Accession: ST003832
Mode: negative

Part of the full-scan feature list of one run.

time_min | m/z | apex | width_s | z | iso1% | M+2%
8.80 | 387.079 | 1.4e5 | 10 | - | - | -
8.80 | 100.012 | 1.1e5 | 27 | - | - | -
8.80 | 130.087 | 1.0e5 | 22 | - | - | -
8.80 | 215.056 | 1.0e5 | 18 | - | - | -
8.80 | 405.088 | 9.4e4 | 10 | - | - | -
8.80 | 122.025 | 6.4e4 | 10 | - | - | -
8.80 | 500.126 | 6.4e4 | 12 | - | - | -
8.80 | 345.068 | 4.7e4 | 10 | - | - | -
8.82 | 88.041 | 2.9e5 | 16 | - | - | -
8.82 | 211.002 | 1.3e5 | 10 | - | - | -
8.82 | 95.980 | 1.2e5 | 24 | - | - | -
8.82 | 125.024 | 1.1e5 | 24 | - | - | -
8.82 | 155.035 | 8.0e4 | 15 | - | - | -
8.82 | 230.987 | 7.3e4 | 4 | - | - | -
8.82 | 161.046 | 6.7e4 | 16 | - | - | -
8.82 | 386.123 | 6.0e4 | 10 | - | - | -
8.82 | 216.994 | 5.8e4 | 15 | - | - | -
8.82 | 515.089 | 4.8e4 | 15 | - | - | -
8.82 | 295.067 | 4.8e4 | 12 | - | - | -
8.82 | 467.138 | 4.6e4 | 6 | - | - | -
8.85 | 439.149 | 5.8e5 | 11 | - | - | -
8.85 | 331.073 | 5.3e5 | 17 | 1 | 15 | -
8.85 | 275.041 | 4.5e5 | 43 | - | - | -
8.85 | 413.075 | 2.3e5 | 10 | 1 | 13 | -
8.85 | 167.045 | 1.9e5 | 13 | - | - | -
8.85 | 230.031 | 1.5e5 | 9 | - | - | -
8.85 | 235.027 | 1.5e5 | 20 | - | - | -
8.85 | 336.063 | 1.5e5 | 9 | - | - | -
8.85 | 439.090 | 1.2e5 | 36 | - | - | -
8.85 | 101.005 | 1.1e5 | 9 | - | - | -
8.85 | 368.089 | 1.1e5 | 10 | - | - | -
8.85 | 144.965 | 1.1e5 | 9 | - | - | -
8.85 | 233.067 | 9.9e4 | 11 | - | - | -
8.85 | 199.171 | 8.2e4 | 21 | - | - | -
8.85 | 137.025 | 8.0e4 | 7 | - | - | -
8.85 | 111.020 | 7.7e4 | 16 | - | - | -
8.85 | 351.022 | 6.2e4 | 18 | - | - | -
8.85 | 127.015 | 5.9e4 | 13 | - | - | -
8.85 | 438.094 | 5.6e4 | 15 | - | - | -
8.85 | 412.079 | 5.6e4 | 15 | - | - | -
8.85 | 379.050 | 5.4e4 | 13 | - | - | -
8.87 | 338.078 | 6.0e5 | 11 | - | - | -
8.87 | 369.085 | 5.2e5 | 9 | 1 | 15 | -
8.87 | 375.079 | 5.5e4 | 12 | - | - | -
8.87 | 337.058 | 3.4e5 | 15 | 1 | 16 | -
8.87 | 114.056 | 1.3e5 | 28 | - | - | -
8.87 | 143.108 | 1.0e5 | 24 | - | - | -
8.87 | 159.067 | 8.0e4 | 16 | - | - | -
8.87 | 286.021 | 7.6e4 | 11 | - | - | -
8.87 | 204.999 | 7.5e4 | 19 | - | - | -
8.87 | 317.049 | 6.1e4 | 9 | - | - | -
8.87 | 146.046 | 5.8e4 | 6 | - | - | -
8.87 | 273.025 | 5.0e4 | 10 | - | - | -
8.87 | 397.081 | 4.9e4 | 13 | - | - | -
8.87 | 157.087 | 4.9e4 | 13 | - | - | -
8.87 | 265.038 | 4.7e4 | 6 | - | - | -
8.89 | 382.068 | 2.6e5 | 15 | - | - | -
8.89 | 665.124 | 1.2e5 | 13 | 1 | 39 | -
8.90 | 378.098 | 3.1e5 | 12 | 1 | 16 | -
8.90 | 364.058 | 3.1e5 | 15 | - | - | -
8.90 | 357.068 | 1.8e5 | 16 | 1 | 19 | -
8.90 | 100.988 | 9.4e4 | 9 | - | - | -
8.90 | 312.065 | 7.3e4 | 12 | - | - | -
8.90 | 148.022 | 7.1e4 | 12 | - | - | -
8.90 | 412.091 | 6.2e4 | 12 | - | - | -
8.90 | 222.999 | 6.0e4 | 5 | - | - | -
8.91 | 364.070 | 6.2e4 | 16 | - | - | -
8.92 | 419.069 | 5.2e5 | 22 | - | - | -
8.92 | 664.121 | 4.6e5 | 13 | - | - | -
8.92 | 382.081 | 2.3e5 | 15 | 1 | 24 | -
8.92 | 381.085 | 1.5e5 | 13 | - | - | -
8.92 | 380.064 | 1.4e5 | 17 | 1 | 32 | -
8.92 | 113.036 | 1.3e5 | 24 | - | - | -
8.92 | 129.031 | 1.2e5 | 28 | - | - | -
8.92 | 191.039 | 1.1e5 | 24 | - | - | -
8.92 | 379.033 | 1.0e5 | 10 | - | - | -
8.92 | 162.013 | 9.1e4 | 12 | - | - | -
8.92 | 399.042 | 7.3e4 | 11 | - | - | -
8.92 | 129.039 | 7.1e4 | 7 | - | - | -
8.92 | 131.018 | 5.4e4 | 13 | - | - | -
8.92 | 295.049 | 5.3e4 | 11 | - | - | -
8.94 | 306.052 | 6.5e5 | 3 | - | - | -
8.94 | 135.072 | 3.0e5 | 15 | - | - | -
8.94 | 295.013 | 1.9e5 | 6 | - | - | -
8.94 | 329.016 | 1.9e5 | 3 | - | - | -
8.94 | 84.009 | 1.6e5 | 24 | - | - | -
8.94 | 384.051 | 1.6e5 | 13 | - | - | -
8.94 | 279.069 | 1.4e5 | 4 | - | - | -
8.94 | 91.022 | 1.0e5 | 21 | - | - | -
8.94 | 191.011 | 9.2e4 | 10 | - | - | -
8.94 | 209.990 | 8.9e4 | 16 | - | - | -
8.94 | 216.032 | 8.6e4 | 13 | - | - | -
8.94 | 445.043 | 8.4e4 | 3 | - | - | -
8.94 | 301.020 | 8.3e4 | 4 | - | - | -
8.94 | 152.036 | 8.2e4 | 13 | - | - | -
8.94 | 123.902 | 8.1e4 | 10 | - | - | -
8.94 | 361.070 | 8.0e4 | 4 | - | - | -
8.94 | 331.556 | 7.6e4 | 7 | - | - | -
8.94 | 245.043 | 6.8e4 | 3 | - | - | -
8.94 | 274.057 | 6.0e4 | 4 | - | - | -
